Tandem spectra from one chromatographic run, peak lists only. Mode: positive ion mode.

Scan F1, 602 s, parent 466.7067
**large [above 50% of base peak]** 206.8966 / 214.2547 / 215.1024 / 229.1914 / 232.1229 / 242.2852 / 255.1125 / 341.2447 / 348.6749 / 382.2642 / 387.2094 / 400.8283 / 401.2188 / 411.3705 / 433.7061 / 433.7641 / 434.2657 / 441.4358 / 444.0779 / 464.2958 / 464.3076 / 464.7815

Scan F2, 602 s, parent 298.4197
**medium [15-50%]** 111.0767 / 143.0843 / 161.0233 / 187.0790 / 222.0036 / 257.2433
**large [above 50% of base peak]** 184.8863

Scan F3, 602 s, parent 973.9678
**medium [15-50%]** 255.2778 / 319.0917 / 548.2387 / 577.2010 / 659.3672 / 660.3501 / 689.3381 / 760.4307 / 773.4236 / 787.4397 / 802.4684 / 955.5876
**large [above 50% of base peak]** 347.0932 / 363.0872 / 463.1402 / 535.1713 / 547.2374 / 731.3796 / 732.3785 / 745.3956 / 831.4757 / 971.5923

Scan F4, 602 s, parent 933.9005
**medium [15-50%]** 217.0939 / 322.8961 / 333.2871 / 369.1278 / 403.0145 / 467.9830 / 471.2733 / 524.5896 / 561.4034 / 613.2200 / 633.3337 / 635.2435 / 683.3643 / 768.4878 / 855.6531 / 863.0089 / 866.5195 / 892.4344
**large [above 50% of base peak]** 313.2720 / 653.3145 / 865.5095 / 931.5460

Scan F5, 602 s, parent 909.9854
**medium [15-50%]** 319.1489 / 319.2200 / 362.9350 / 429.2585 / 496.4042 / 499.9618 / 535.4304 / 560.4938 / 583.2360 / 587.3838 / 587.4899 / 642.7510 / 866.4964 / 881.4916 / 907.4643
**large [above 50% of base peak]** 184.0693 / 226.9507 / 261.1067 / 281.1126 / 307.2429 / 461.2105 / 839.4926

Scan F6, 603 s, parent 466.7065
**medium [15-50%]** 108.0875 / 133.0848 / 214.2466 / 217.1002 / 226.9495 / 256.2675 / 263.1814 / 266.0818 / 270.3117 / 275.2778 / 279.1009 / 311.9590 / 325.1812 / 350.8369 / 397.2348 / 407.7419 / 411.7942 / 414.7229 / 418.7770 / 441.3102 / 463.9236
**large [above 50% of base peak]** 242.2830

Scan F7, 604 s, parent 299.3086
**medium [15-50%]** 139.1084 / 162.1309 / 171.0813 / 193.1587 / 197.0863 / 213.9799 / 224.0716 / 235.2374 / 237.1825 / 245.1551 / 252.8795 / 256.2577 / 257.9072 / 279.2037 / 281.2190 / 297.2385
**large [above 50% of base peak]** 184.8870 / 299.3119

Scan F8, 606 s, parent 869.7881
**small [below 15%]** 313.2689 / 329.0245 / 495.5817 / 522.3779 / 556.2191 / 584.2489 / 702.5452 / 837.4831 / 839.5105
**medium [15-50%]** 583.2499 / 585.2514 / 609.2590 / 613.4778 / 767.3635 / 768.3716 / 840.4969 / 867.6255
**large [above 50% of base peak]** 865.5018 / 865.6202 / 866.5107 / 866.6186 / 867.5192

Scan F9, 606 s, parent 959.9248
**medium [15-50%]** 164.9199 / 200.1487 / 229.1882 / 284.2941 / 332.1107 / 345.0193 / 391.2094 / 405.1406 / 419.2289 / 444.3878 / 491.2697 / 569.6224 / 578.3945 / 656.3252 / 659.3789 / 702.4872 / 767.3383 / 913.4479 / 917.4707 / 955.6111
**large [above 50% of base peak]** 655.3358 / 957.6140

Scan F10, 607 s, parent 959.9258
**medium [15-50%]** 148.9437 / 226.9512 / 238.8311 / 250.9215 / 345.2755 / 461.1416 / 480.3619 / 482.5625 / 592.8164 / 655.3297 / 656.3418 / 657.3426 / 693.5812 / 702.4133 / 798.5188 / 910.1311 / 915.4459 / 929.5437 / 955.6176 / 956.5916 / 957.2752
**large [above 50% of base peak]** 957.6087

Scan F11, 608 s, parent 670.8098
**medium [15-50%]** 93.0685 / 173.1333 / 175.9488 / 181.0880 / 193.1256 / 250.1026 / 265.2838 / 300.2063 / 429.3240 / 555.1121 / 585.4990 / 594.5114 / 623.4941 / 667.3099 / 668.4141
**large [above 50% of base peak]** 120.0726 / 226.9509 / 351.2393 / 446.3503 / 460.3671 / 541.5157 / 667.5468

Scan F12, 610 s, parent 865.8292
**small [below 15%]** 162.1054 / 301.2099 / 385.2335 / 455.2307 / 777.5389
**medium [15-50%]** 329.0255 / 422.2323 / 455.2670 / 498.4265 / 584.2628 / 607.3588 / 609.2672 / 610.2748 / 768.3724 / 780.4971 / 832.7098 / 837.5633 / 848.5948 / 862.5721 / 863.6008
**large [above 50% of base peak]** 583.2547 / 767.3624

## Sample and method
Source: Cyanobacteria
Acquired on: maXis
Preparation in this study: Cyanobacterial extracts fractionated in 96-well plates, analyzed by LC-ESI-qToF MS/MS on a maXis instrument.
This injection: method: LC-ESI-qToF MS/MS, maXis
Project: Cyanobacteria
